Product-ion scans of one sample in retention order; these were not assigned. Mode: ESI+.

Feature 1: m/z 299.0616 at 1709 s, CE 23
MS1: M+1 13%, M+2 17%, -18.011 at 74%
```
168.806 ... 0.21;
202.077 ... 1.00;
299.061 ... 0.43
```

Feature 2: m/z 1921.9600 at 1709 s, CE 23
```
180.880 ... 0.20;
202.078 ... 1.00;
280.011 ... 0.18;
478.075 ... 0.19;
657.228 ... 0.20;
809.239 ... 0.20;
1176.559 ... 0.20
```

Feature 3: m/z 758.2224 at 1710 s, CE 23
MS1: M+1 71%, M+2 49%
```
202.078 ... 0.16;
221.084 ... 0.20;
239.095 ... 0.26;
281.051 ... 0.26;
299.062 ... 1.00;
355.070 ... 0.50;
359.028 ... 0.44;
415.036 ... 0.44;
429.088 ... 0.53;
503.107 ... 0.48
```

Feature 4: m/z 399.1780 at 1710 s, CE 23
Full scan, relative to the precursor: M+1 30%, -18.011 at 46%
```
64.921 ... 0.02;
88.978 ... 0.03;
202.078 ... 0.12;
375.415 ... 0.02;
399.178 ... 1.00
```

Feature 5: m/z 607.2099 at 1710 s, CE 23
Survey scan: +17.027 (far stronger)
```
140.956 ... 0.17;
173.979 ... 0.16;
202.078 ... 1.00;
232.888 ... 0.18;
239.095 ... 0.18;
358.361 ... 0.17;
373.179 ... 0.18;
386.771 ... 0.19;
483.588 ... 0.16;
499.222 ... 0.17
```

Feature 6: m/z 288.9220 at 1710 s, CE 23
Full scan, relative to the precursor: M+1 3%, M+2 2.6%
```
89.085 ... 0.21;
90.977 ... 0.78;
151.161 ... 0.18;
202.078 ... 1.00;
217.824 ... 0.21;
220.934 ... 0.77
```

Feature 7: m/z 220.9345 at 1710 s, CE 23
```
59.051 ... 0.17;
68.029 ... 0.22;
88.978 ... 0.38;
90.977 ... 1.00;
179.213 ... 0.18;
202.078 ... 0.82
```

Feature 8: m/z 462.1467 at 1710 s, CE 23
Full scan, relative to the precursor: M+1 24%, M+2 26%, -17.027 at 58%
```
112.464 ... 0.19;
121.275 ... 0.22;
197.163 ... 0.20;
202.078 ... 1.00;
321.299 ... 0.22
```

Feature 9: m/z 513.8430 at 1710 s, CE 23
```
74.062 ... 0.16;
132.009 ... 0.16;
177.064 ... 0.15;
192.191 ... 0.17;
202.078 ... 1.00;
469.965 ... 0.17
```

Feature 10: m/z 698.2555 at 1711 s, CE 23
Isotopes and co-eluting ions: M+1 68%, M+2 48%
```
162.801 ... 0.26;
202.078 ... 1.00;
213.977 ... 0.27;
221.085 ... 0.37;
239.095 ... 0.51;
252.102 ... 0.26;
295.103 ... 0.68;
313.113 ... 0.25;
339.718 ... 0.25;
369.122 ... 0.80
```

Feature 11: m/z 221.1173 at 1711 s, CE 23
```
90.977 ... 0.33;
156.808 ... 0.08;
202.078 ... 0.50;
221.117 ... 1.00
```

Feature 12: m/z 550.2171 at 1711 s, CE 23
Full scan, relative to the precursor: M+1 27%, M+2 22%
```
77.909 ... 0.20;
202.078 ... 1.00;
221.882 ... 0.25;
392.392 ... 0.25;
412.238 ... 0.25
```

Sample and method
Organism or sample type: Homo sapiens
Acquired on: Thermo Orbitrap Exploris 240
Preparation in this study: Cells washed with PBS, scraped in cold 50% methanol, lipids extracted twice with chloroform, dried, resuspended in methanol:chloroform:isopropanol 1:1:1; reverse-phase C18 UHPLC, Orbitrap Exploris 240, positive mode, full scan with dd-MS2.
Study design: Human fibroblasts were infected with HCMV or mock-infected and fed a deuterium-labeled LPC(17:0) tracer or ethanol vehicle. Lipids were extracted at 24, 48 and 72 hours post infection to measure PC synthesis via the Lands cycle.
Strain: HFF-hTERT fibroblasts
Time: 24 hours post infection
Material: cultured fibroblast cells
Treatment: HCMV infection (TB40/E-GFP)
Data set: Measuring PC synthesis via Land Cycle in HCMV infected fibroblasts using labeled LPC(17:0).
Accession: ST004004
